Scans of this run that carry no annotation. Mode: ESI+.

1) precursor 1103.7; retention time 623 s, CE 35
485.4 14
607.5 15
647.5 22
665.3 100
666.3 25
892.4 13
1043.5 30
1044.5 19
1083.6 23
1084.8 12

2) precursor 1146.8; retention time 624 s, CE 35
536.2 1
665.3 4
859.2 1
892.5 2
1043.5 5
1083.6 6
1086.6 2
1101.4 100
1102.4 18

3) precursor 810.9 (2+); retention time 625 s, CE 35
666.1 18
680.0 70
681.1 12
722.6 14
736.6 100
737.6 19
788.2 17
1065.5 9
1164.6 20
1165.6 10

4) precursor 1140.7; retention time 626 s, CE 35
879.3 3
1010.6 8
1081.7 100
1082.7 55
1083.7 20
1084.8 7
1121.6 38
1122.7 20
1123.7 8
1125.0 2

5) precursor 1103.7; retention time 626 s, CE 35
486.2 11
647.4 18
665.3 100
666.4 40
667.4 14
892.4 16
1043.6 35
1044.5 23
1045.6 11
1083.6 18

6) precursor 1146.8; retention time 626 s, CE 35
632.7 2
665.3 5
802.8 1
1043.6 5
1070.9 3
1083.9 1
1087.1 1
1101.5 100
1102.6 15

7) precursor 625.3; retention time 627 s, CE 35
363.3 6
380.7 5
381.4 6
395.5 17
411.4 8
413.3 52
414.4 14
593.2 17
607.4 100
608.4 25

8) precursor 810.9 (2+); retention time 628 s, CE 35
666.1 23
679.8 60
680.6 59
722.5 17
736.4 100
737.1 96
788.1 23
1164.5 30
1165.6 18
1221.7 16

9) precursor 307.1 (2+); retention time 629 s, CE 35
130.0 91
242.7 28
244.0 26
269.8 30
275.7 48
280.0 18
298.8 100
355.1 91
484.1 52
538.2 16

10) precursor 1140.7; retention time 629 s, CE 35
1010.7 3
1053.6 3
1054.7 3
1081.7 100
1082.7 50
1083.6 25
1084.6 7
1121.7 37
1122.7 17
1123.8 4

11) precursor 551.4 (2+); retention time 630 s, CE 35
324.3 69
325.4 13
494.8 12
495.7 12
632.3 16
778.4 100
779.4 42
875.3 13
988.5 22
989.6 14

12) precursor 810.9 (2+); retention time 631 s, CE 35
666.1 24
680.1 62
681.0 15
722.4 10
723.1 10
736.7 100
737.6 23
788.2 12
1164.6 21
1165.6 12

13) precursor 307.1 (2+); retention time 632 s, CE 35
130.0 98
242.8 34
244.0 15
269.7 45
275.8 60
298.7 100
355.1 98
409.2 17
484.1 53
538.2 16

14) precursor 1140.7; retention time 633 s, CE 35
1010.7 3
1053.9 3
1054.5 3
1081.7 100
1082.7 55
1083.7 18
1084.7 4
1121.7 38
1122.8 23
1123.8 9

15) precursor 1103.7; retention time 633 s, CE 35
485.3 16
486.4 14
607.3 14
647.4 25
665.3 100
666.3 39
1043.4 33
1044.5 24
1083.5 26
1084.6 15

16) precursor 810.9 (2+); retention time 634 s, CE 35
666.1 22
680.1 70
681.0 16
722.6 13
736.7 100
737.6 16
787.8 13
788.5 10
1164.6 14
1165.6 11

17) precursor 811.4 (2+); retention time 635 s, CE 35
665.9 9
680.1 50
681.1 9
723.0 16
736.6 100
737.6 24
788.2 18
1065.6 9
1164.7 15
1221.6 10

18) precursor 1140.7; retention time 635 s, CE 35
879.6 4
1010.5 2
1053.9 5
1081.7 100
1082.7 45
1083.6 25
1084.6 8
1121.6 38
1122.7 17
1123.7 11

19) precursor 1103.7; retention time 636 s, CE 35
485.3 13
647.3 23
648.4 10
665.3 100
666.4 42
893.4 10
1043.5 29
1044.4 22
1083.7 22
1084.8 12

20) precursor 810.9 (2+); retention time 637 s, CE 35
666.0 17
679.8 35
680.6 50
722.6 17
736.6 100
737.5 31
788.1 19
1065.6 9
1164.6 17
1165.5 15

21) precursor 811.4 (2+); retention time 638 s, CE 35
665.8 9
666.6 10
680.1 59
681.0 9
736.6 100
737.6 21
788.2 20
1065.6 10
1164.6 22
1165.6 12

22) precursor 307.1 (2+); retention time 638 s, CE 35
130.0 97
242.8 28
244.1 28
266.1 14
269.8 32
275.8 50
280.1 19
298.8 100
355.2 84
484.1 47

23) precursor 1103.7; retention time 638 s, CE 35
485.4 12
607.4 12
647.4 27
665.3 100
666.4 35
892.4 15
1043.6 35
1044.6 16
1083.6 21
1084.7 20

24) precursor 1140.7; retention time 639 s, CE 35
1010.7 3
1054.6 3
1081.6 100
1082.7 61
1083.7 17
1084.6 6
1121.6 44
1122.7 25
1123.7 3
1124.9 2

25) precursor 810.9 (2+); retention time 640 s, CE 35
666.1 17
680.1 55
681.1 9
722.6 22
736.6 100
737.6 15
787.9 10
1065.5 8
1164.6 18
1165.5 11

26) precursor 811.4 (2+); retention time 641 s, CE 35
666.5 15
680.1 100
681.0 24
722.7 25
736.4 95
737.1 84
788.1 30
1164.5 31
1165.6 23
1221.6 15

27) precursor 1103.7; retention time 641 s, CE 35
485.2 15
486.3 13
647.4 15
665.3 100
666.3 46
893.5 9
1043.4 30
1044.6 19
1083.7 24
1084.8 14

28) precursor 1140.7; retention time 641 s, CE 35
1010.6 9
1053.7 5
1081.7 100
1082.7 61
1083.7 17
1084.6 6
1111.7 4
1121.6 42
1122.6 21
1123.7 10

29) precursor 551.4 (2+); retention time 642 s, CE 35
210.3 10
324.3 48
325.3 9
412.3 9
438.4 10
778.4 100
779.4 32
859.7 12
988.4 13
989.3 10

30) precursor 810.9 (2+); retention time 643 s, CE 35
666.1 22
680.1 100
681.0 24
722.6 22
736.4 81
737.1 98
788.1 28
1164.5 31
1165.6 21
1221.7 16

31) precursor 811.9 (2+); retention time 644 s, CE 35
666.1 24
679.8 55
680.6 50
722.6 22
736.4 88
737.1 100
788.6 19
1065.5 14
1164.6 29
1165.6 15

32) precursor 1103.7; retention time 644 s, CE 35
486.5 14
607.4 13
647.4 18
665.4 100
666.4 42
892.5 13
1043.5 32
1044.7 18
1083.6 24
1084.7 12

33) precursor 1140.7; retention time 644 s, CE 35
1010.8 4
1053.5 4
1054.5 4
1081.6 100
1082.6 64
1083.6 26
1084.6 8
1121.7 39
1122.6 20
1123.6 11

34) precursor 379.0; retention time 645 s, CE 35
310.0 100
311.1 16
312.1 29

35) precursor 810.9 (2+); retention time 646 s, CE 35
666.1 19
680.1 60
681.1 10
722.7 14
736.6 100
737.5 27
788.2 14
1164.6 19
1165.6 10
1221.6 7

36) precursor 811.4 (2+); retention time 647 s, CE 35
666.1 23
679.9 45
680.6 49
722.7 21
736.4 100
737.1 82
788.6 23
1065.5 13
1164.6 30
1221.7 15

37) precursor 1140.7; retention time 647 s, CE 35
1011.1 6
1081.7 100
1082.7 56
1083.6 25
1084.7 6
1111.5 3
1121.8 31
1122.8 13
1123.9 7
1124.7 3

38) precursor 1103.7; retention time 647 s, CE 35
485.5 11
486.3 11
607.3 14
647.3 20
665.3 100
666.3 23
892.3 13
1043.5 38
1044.6 19
1083.5 17

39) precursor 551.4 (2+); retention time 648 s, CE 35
324.3 84
389.8 8
495.0 8
632.3 14
778.4 100
779.4 46
780.3 9
859.5 11
988.4 19
989.4 10

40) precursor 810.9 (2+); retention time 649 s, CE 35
666.2 20
680.1 57
722.7 13
736.6 100
737.6 21
788.6 14
793.3 10
1065.6 11
1164.6 15
1165.6 12

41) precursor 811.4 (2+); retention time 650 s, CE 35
665.9 13
666.7 10
680.0 53
681.1 12
722.6 15
736.6 100
737.6 19
788.2 18
1164.6 17
1165.5 8

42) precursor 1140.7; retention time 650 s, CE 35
1010.7 7
1011.6 5
1081.6 100
1082.6 51
1083.7 19
1084.8 6
1111.7 4
1121.7 36
1122.6 18
1123.7 13

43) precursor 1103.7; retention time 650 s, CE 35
485.3 14
486.4 16
607.4 12
647.4 24
665.4 100
666.4 36
892.5 19
1043.5 30
1044.6 26
1083.7 26

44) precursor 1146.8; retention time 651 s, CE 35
609.3 1
665.4 5
891.5 2
892.2 1
1043.5 7
1083.6 3
1086.8 2
1087.6 4
1101.5 100
1102.6 9

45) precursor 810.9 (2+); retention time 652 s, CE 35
666.1 20
680.1 54
681.0 9
722.7 15
736.6 100
737.6 21
788.1 15
1065.5 10
1164.6 19
1165.6 12

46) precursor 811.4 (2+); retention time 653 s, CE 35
666.1 17
680.0 39
680.6 29
722.7 19
736.7 100
737.6 25
788.1 16
793.2 11
1164.6 18
1165.6 17

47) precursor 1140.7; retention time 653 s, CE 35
1010.6 8
1011.6 3
1081.6 100
1082.6 60
1083.7 19
1084.8 9
1121.7 42
1122.7 23
1123.7 6
1124.6 3

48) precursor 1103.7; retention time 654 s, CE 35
485.4 7
486.3 8
607.2 7
647.4 19
665.3 100
666.3 33
1043.4 26
1044.6 12
1083.6 14
1084.7 14

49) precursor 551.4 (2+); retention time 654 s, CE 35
211.3 12
324.2 83
325.4 16
720.3 10
778.3 100
779.5 43
780.6 11
860.5 12
988.4 10
989.6 12

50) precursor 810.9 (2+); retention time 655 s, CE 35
666.1 19
679.8 33
680.5 34
722.7 15
736.7 100
737.7 17
787.9 10
1065.5 9
1164.5 18
1165.6 12

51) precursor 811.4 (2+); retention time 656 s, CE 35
666.0 18
679.8 42
680.6 36
722.6 17
736.6 100
737.6 20
788.1 17
1164.5 23
1165.5 14
1221.6 10

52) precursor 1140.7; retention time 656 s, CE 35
1010.6 6
1081.6 100
1082.7 52
1083.7 26
1084.7 7
1111.6 4
1121.6 38
1122.6 25
1123.6 4
1124.8 3

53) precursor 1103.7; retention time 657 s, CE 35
485.3 12
486.2 10
647.4 23
665.3 100
666.4 42
892.5 15
1043.4 32
1044.6 20
1083.6 25
1084.8 14

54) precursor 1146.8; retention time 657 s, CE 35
504.3 1
665.5 2
892.3 1
1043.5 3
1100.8 16
1101.6 100
1102.4 10
1126.7 1

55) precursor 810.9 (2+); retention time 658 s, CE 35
666.2 19
680.1 60
681.0 10
722.7 13
736.6 100
737.5 16
788.2 16
793.3 10
1164.6 18
1165.6 12

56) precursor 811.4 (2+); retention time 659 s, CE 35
666.2 17
679.8 54
680.5 57
722.6 27
736.4 85
737.1 100
787.9 20
788.6 23
1164.6 31
1165.6 24

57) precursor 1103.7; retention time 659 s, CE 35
485.4 15
486.4 9
647.5 21
665.4 100
666.3 33
891.6 9
1043.4 25
1044.6 26
1083.6 17
1084.7 14

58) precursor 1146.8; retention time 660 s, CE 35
629.2 1
632.4 1
665.4 2
892.1 1
1043.7 4
1044.5 3
1101.5 100
1102.5 19
1129.1 3

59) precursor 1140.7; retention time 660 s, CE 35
1053.7 5
1054.7 2
1081.6 100
1082.7 65
1083.7 23
1084.7 7
1121.6 39
1122.8 23
1123.8 9
1124.7 2

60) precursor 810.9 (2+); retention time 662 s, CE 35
666.1 33
680.1 100
681.1 16
722.7 26
736.4 90
737.1 90
788.6 16
1065.4 15
1164.6 29
1165.6 17

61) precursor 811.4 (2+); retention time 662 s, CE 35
666.1 21
680.1 58
681.1 12
723.1 8
736.7 100
737.6 23
788.2 15
1065.5 9
1164.6 19
1165.6 15

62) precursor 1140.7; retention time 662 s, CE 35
1010.7 4
1081.6 100
1082.7 45
1083.7 16
1084.9 4
1111.7 4
1121.7 42
1122.8 28
1123.7 5
1124.6 4

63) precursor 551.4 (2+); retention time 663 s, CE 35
324.3 69
325.3 9
390.2 10
494.9 13
632.2 13
778.4 100
779.4 59
874.6 8
988.6 19
989.7 12

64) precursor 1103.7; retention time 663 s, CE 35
485.6 12
607.4 18
647.4 19
665.3 100
666.4 38
892.5 19
1043.5 32
1044.5 18
1083.6 30
1084.8 14

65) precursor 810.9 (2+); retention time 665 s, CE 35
666.6 10
680.1 65
680.9 13
722.6 17
736.6 100
737.5 26
788.1 21
1164.5 20
1165.6 10
1221.7 10

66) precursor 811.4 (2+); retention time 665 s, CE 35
666.1 21
680.1 58
681.0 16
723.2 10
736.7 100
737.5 30
788.2 17
793.2 10
1164.6 19
1165.6 13

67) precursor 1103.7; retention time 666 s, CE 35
485.4 19
486.2 13
647.4 22
665.3 100
666.4 46
892.5 16
1043.5 29
1044.5 20
1045.4 9
1083.6 13

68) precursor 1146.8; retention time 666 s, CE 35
665.4 6
892.7 3
1043.3 6
1058.6 1
1086.6 2
1101.5 100
1102.6 15

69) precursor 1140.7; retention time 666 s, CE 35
1010.7 6
1054.8 5
1081.6 100
1082.7 63
1083.6 22
1084.7 7
1121.6 40
1122.7 18
1123.7 14
1124.7 4

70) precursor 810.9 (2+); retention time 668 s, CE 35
666.6 12
680.1 55
681.1 11
722.6 14
736.6 100
737.6 16
788.1 15
1065.6 9
1164.6 19
1165.7 13

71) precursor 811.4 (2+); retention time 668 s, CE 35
666.2 30
679.9 66
680.6 59
722.7 27
736.4 100
737.1 90
788.6 18
1065.6 20
1164.6 30
1165.6 22

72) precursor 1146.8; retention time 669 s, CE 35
598.1 1
665.5 2
848.6 1
874.4 1
1043.6 5
1044.5 1
1083.4 2
1101.4 100
1102.4 14

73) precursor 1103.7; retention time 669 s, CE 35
485.3 15
486.3 11
607.4 11
647.3 18
665.3 100
666.3 30
892.5 14
1043.5 31
1044.5 15
1083.7 24

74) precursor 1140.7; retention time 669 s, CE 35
1010.6 6
1011.7 5
1081.0 6
1081.6 100
1082.6 58
1083.7 20
1084.8 5
1121.8 39
1122.8 22
1123.7 8

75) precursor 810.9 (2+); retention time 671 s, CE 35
666.1 17
679.8 38
680.6 36
722.7 18
736.6 100
737.6 22
787.8 10
788.6 11
1164.6 21
1221.6 10

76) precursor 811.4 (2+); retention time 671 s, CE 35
665.8 19
666.6 17
680.1 100
722.5 23
723.2 21
736.4 94
737.2 100
788.2 28
1164.6 33
1165.6 20

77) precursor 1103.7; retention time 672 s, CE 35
485.3 13
647.4 23
648.4 13
665.4 100
666.3 48
892.6 16
1043.5 34
1044.5 22
1083.6 22
1084.7 19

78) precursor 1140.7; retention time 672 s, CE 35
914.5 3
1011.6 4
1081.6 100
1082.6 55
1083.7 22
1084.8 8
1111.6 4
1121.7 47
1122.7 19
1123.6 6

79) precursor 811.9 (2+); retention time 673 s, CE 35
666.6 10
680.1 48
681.1 13
722.7 18
736.7 100
737.6 23
788.2 15
793.3 10
1164.6 18
1165.6 12

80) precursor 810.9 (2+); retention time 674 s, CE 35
666.2 17
680.1 65
681.1 11
722.5 11
723.1 9
736.6 100
737.6 20
788.2 18
1164.7 17
1165.6 15

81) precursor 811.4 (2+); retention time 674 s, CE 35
666.5 10
680.1 51
681.1 11
722.4 11
723.1 10
736.6 100
737.6 16
788.2 17
1164.6 16
1165.6 10

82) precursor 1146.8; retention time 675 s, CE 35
485.3 1
607.3 1
665.3 4
892.4 2
1043.6 3
1083.8 1
1101.5 100
1102.6 13

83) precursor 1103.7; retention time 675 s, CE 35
607.3 10
647.3 15
665.3 100
666.4 45
892.3 13
893.4 13
1043.4 30
1044.5 18
1083.6 19
1084.6 10

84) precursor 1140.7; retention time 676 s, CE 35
1010.8 7
1053.6 4
1054.7 5
1081.6 100
1082.8 58
1083.7 23
1084.6 4
1121.6 37
1122.7 31
1123.6 6

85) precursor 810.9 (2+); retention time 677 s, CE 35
666.2 19
679.9 43
680.6 35
722.6 12
736.6 100
737.6 22
788.7 13
1164.7 20
1165.6 12
1221.7 10

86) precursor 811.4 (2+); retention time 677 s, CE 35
666.1 18
679.8 27
680.6 32
722.6 12
736.7 100
737.7 15
787.9 8
788.7 10
1164.6 15
1165.6 10

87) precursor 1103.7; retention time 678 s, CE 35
486.4 14
607.3 12
647.5 24
665.4 100
666.3 42
892.2 17
1043.4 34
1044.5 14
1083.7 25
1084.7 15

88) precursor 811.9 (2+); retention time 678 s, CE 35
666.1 12
680.2 47
722.7 12
736.6 100
737.4 11
787.9 10
788.5 10
1065.5 9
1164.6 19
1165.6 9

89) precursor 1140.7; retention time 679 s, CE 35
1010.5 7
1081.6 100
1082.6 60
1083.7 19
1084.8 7
1111.7 4
1112.6 6
1121.7 40
1122.7 28
1123.9 5

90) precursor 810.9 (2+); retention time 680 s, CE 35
666.1 14
680.1 55
681.1 13
722.4 10
723.2 10
736.7 100
737.5 16
788.1 11
1164.6 18
1165.6 10

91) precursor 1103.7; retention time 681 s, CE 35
486.4 12
607.5 12
647.3 29
665.3 100
666.4 35
892.6 14
1043.5 48
1044.6 26
1083.7 24
1084.5 12

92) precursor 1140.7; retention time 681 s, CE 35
1010.7 6
1012.5 4
1056.8 4
1081.7 100
1082.6 49
1083.6 24
1084.9 5
1121.7 41
1122.8 21
1123.8 6

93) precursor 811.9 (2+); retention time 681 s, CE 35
666.1 11
680.2 51
681.2 10
722.6 10
736.7 100
737.6 22
788.0 9
788.6 8
1164.6 12
1165.6 10

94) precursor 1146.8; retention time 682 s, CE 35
609.8 2
665.6 1
892.5 2
1014.7 2
1043.5 4
1083.7 1
1101.4 100
1102.5 14
1127.0 3

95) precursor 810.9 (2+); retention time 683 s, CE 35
666.1 18
679.8 35
680.6 32
722.6 19
736.6 100
737.6 21
787.8 11
788.6 11
1164.5 15
1165.5 11

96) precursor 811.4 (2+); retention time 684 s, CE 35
666.7 15
679.8 46
680.6 45
722.7 22
736.4 88
737.1 100
788.6 17
1164.6 31
1165.6 17
1221.6 15

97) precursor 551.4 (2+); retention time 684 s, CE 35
324.3 96
325.2 9
389.7 13
390.6 11
437.9 9
720.5 13
778.4 100
779.4 53
859.4 14
988.5 19

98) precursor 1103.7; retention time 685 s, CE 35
486.4 13
647.4 18
648.3 10
665.4 100
666.4 37
892.5 14
1043.4 33
1044.5 22
1083.8 24
1084.7 15

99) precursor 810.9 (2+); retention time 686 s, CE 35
665.8 20
680.1 100
681.1 20
722.6 19
736.4 86
737.1 93
787.9 17
793.3 18
1164.6 26
1165.6 20

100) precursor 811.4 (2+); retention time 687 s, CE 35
666.2 17
680.1 53
681.1 15
722.5 10
736.7 100
737.6 23
788.1 18
1065.6 9
1164.6 16
1165.6 11

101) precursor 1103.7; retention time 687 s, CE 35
485.5 13
486.3 17
647.3 24
665.3 100
666.3 42
892.4 15
1043.5 38
1044.5 22
1083.8 24
1084.7 12

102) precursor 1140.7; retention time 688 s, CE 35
879.7 4
1010.7 5
1053.7 7
1054.7 4
1081.7 100
1082.6 64
1083.8 25
1121.7 47
1122.6 21
1123.8 10

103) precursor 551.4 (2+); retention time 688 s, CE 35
210.2 8
324.3 100
325.4 9
438.2 14
778.4 81
779.4 43
780.5 9
859.3 11
988.7 13
989.5 20

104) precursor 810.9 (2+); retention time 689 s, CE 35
666.1 13
679.8 37
680.5 33
722.7 11
736.7 100
737.6 19
788.2 19
1164.6 21
1165.6 11
1221.7 9

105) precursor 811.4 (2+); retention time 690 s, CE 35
666.2 22
679.8 55
680.6 42
722.6 26
736.4 82
737.1 100
788.2 28
1065.6 13
1164.6 27
1165.6 15

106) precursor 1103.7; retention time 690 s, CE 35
485.4 12
607.4 13
647.3 24
665.3 100
666.3 37
892.5 16
1043.5 39
1044.4 21
1083.6 23
1084.6 13

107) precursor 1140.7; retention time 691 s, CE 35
1010.8 8
1011.7 3
1081.6 100
1082.7 59
1083.6 30
1084.6 10
1121.7 35
1122.6 16
1123.7 11
1124.9 3

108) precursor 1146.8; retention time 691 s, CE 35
504.3 1
665.1 2
892.4 4
1043.4 3
1044.5 1
1086.8 1
1101.5 100
1102.6 12

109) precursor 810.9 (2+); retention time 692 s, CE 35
666.1 29
679.9 60
680.6 66
722.6 26
736.4 100
737.1 100
788.7 22
793.3 18
1164.5 30
1165.6 23

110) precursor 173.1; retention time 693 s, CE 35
89.1 6
114.1 8
127.1 15
128.2 13
131.3 6
131.9 42
145.2 23
154.2 25
155.1 100
156.0 30

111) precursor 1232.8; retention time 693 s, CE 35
632.6 1
665.4 6
892.5 3
923.0 2
1043.4 11
1083.4 3
1099.7 3
1101.0 10
1101.6 100
1102.4 2

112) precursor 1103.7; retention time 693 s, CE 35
486.4 16
607.2 15
647.4 19
648.3 12
665.3 100
666.4 35
1043.5 29
1044.6 30
1083.7 21
1084.7 12

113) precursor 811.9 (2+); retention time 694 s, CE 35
666.2 13
680.1 50
722.7 13
736.7 100
737.7 16
787.9 11
788.6 10
1065.5 8
1164.6 15
1165.6 12

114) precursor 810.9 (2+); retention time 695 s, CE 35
665.9 11
666.6 11
679.8 46
680.5 30
736.6 100
737.5 20
788.1 12
1065.5 10
1164.5 17
1165.6 10

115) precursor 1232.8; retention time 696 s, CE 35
665.5 11
892.5 2
1043.4 9
1044.2 1
1083.4 2
1101.5 100
1102.2 1

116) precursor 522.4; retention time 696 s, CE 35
149.0 6
167.1 2
260.5 2
279.2 3
352.0 1
391.1 100
392.2 2

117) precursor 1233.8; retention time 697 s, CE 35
665.4 9
666.4 2
834.5 2
892.4 3
893.5 2
1043.4 6
1044.5 4
1083.7 3
1101.4 100
1102.5 39

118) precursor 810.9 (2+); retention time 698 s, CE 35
666.1 17
680.1 56
722.6 15
736.7 100
737.5 17
788.1 20
1065.6 7
1164.6 16
1165.6 12
1221.6 10

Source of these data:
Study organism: Solanum melongena
Instrument: LTQ-FT (Thermo Fisher Scientific)
Run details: organism: Solanum melongena; cultivar: Senryounigou; tissue: flesh of fruit
Dataset: Comparison of metabolites among eggplant fruit tissues
Repository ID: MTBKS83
